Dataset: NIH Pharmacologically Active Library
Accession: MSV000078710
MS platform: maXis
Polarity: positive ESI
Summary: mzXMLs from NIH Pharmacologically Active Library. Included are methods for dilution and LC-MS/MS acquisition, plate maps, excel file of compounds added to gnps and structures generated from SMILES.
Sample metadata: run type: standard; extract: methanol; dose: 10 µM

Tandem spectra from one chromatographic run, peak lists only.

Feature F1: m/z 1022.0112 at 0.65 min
943.987;100%
944.984;41%
528.468;28%
491.289;25%
951.383;25%
922.078;24%
587.367;23%
772.586;21%
945.977;20%
744.282;19%
944.078;19%
944.233;16%
831.599;4%

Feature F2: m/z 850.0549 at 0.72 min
808.009;100%
506.837;22%
481.003;21%
411.945;19%
808.953;17%
782.654;17%
289.975;16%
627.996;15%
299.942;15%
675.976;15%
677.000;15%
563.204;14%
329.978;14%
655.968;13%
809.989;12%
584.982;12%
690.759;12%
615.747;11%
809.023;11%
595.023;10%
475.071;8%
790.978;7%

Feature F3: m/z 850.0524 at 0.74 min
807.992;100%
809.000;72%
563.952;44%
181.992;40%
172.959;34%
677.050;25%
591.087;23%
339.933;23%
524.946;22%
808.109;22%
471.975;21%
807.941;21%
421.236;20%
675.969;20%
363.976;19%
652.750;19%
449.965;19%
513.125;18%
758.752;18%
300.928;14%
608.989;14%
569.038;14%

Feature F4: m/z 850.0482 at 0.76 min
808.008;100%
675.981;43%
808.990;42%
695.974;35%
470.471;34%
776.114;34%
451.968;30%
603.623;30%
227.005;29%
543.986;28%
339.948;28%
431.958;28%
676.754;28%
685.424;28%
346.964;27%
635.967;26%
587.088;25%
320.920;24%
498.933;24%
299.942;24%
617.887;24%
330.991;23%

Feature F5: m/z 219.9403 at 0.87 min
134.955;100%
203.090;66%
176.937;59%
136.078;47%
149.950;47%
114.959;43%
116.926;42%
116.966;42%
101.948;41%
152.960;36%
158.925;33%
117.934;31%

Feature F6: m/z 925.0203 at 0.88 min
922.010;100%
923.011;31%
677.976;11%
789.992;11%
790.998;6%
565.961;5%
769.995;4%
453.953;3%
543.954;3%
341.932;3%
411.949;3%
321.930;3%
229.922;3%
370.962;3%
545.953;3%
175.983;2%
678.989;2%
925.024;2%
299.928;2%

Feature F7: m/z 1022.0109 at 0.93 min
943.987;100%
101.004;39%
945.000;33%
241.068;32%
610.847;30%
630.757;30%
856.702;28%
946.991;27%
395.894;26%
725.758;22%
944.947;20%
867.032;18%
678.532;17%
697.004;17%
946.344;15%
346.697;12%
383.740;11%
932.059;10%
945.934;9%

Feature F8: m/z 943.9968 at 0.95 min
943.993;100%
789.267;22%
192.029;21%
268.846;18%
460.770;18%
921.957;18%
678.013;17%
410.468;16%
601.727;15%
684.679;15%
545.937;15%
658.948;15%
576.851;14%
747.609;14%
829.994;14%
901.996;14%
644.796;14%
792.984;14%
512.801;13%
645.676;12%
902.044;11%
679.092;10%

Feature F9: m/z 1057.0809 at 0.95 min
944.008;100%
136.074;51%
945.008;34%
1021.924;30%
681.272;27%
141.061;26%
114.105;25%
563.383;23%
657.967;23%
137.075;22%
945.763;22%
945.981;22%
365.786;20%
592.114;20%
265.125;19%
173.012;18%
654.001;18%
719.712;17%
614.695;14%
949.273;14%
649.774;13%
995.872;13%

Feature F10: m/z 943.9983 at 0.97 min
442.963;100%
507.487;91%
451.473;87%
168.004;85%
433.928;78%
553.754;78%
677.982;76%
699.918;71%
517.943;67%
452.811;65%
646.100;65%
786.016;65%
902.014;65%
722.620;64%
400.250;56%
622.894;53%
774.662;53%
241.930;51%
466.955;49%
878.044;49%
760.568;47%
651.754;44%

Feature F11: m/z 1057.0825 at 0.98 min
136.072;100%
943.992;78%
944.985;28%
731.039;24%
541.931;23%
913.967;23%
678.926;23%
770.679;23%
656.681;18%
797.901;18%
1039.971;18%
1037.963;17%
915.966;16%
943.267;16%
784.973;14%
929.958;14%
946.277;14%
1021.981;13%
867.642;12%
880.098;12%
759.800;11%
815.163;10%

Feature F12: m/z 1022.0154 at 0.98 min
943.985;100%
516.942;31%
565.506;30%
594.067;25%
712.734;25%
1001.980;23%
922.036;22%
944.979;19%
721.989;17%
818.607;17%
395.688;16%
667.683;16%
545.746;14%
778.651;13%
945.971;13%
609.731;13%
722.604;12%
751.860;12%
722.711;10%
943.096;10%
768.597;8%
996.789;8%
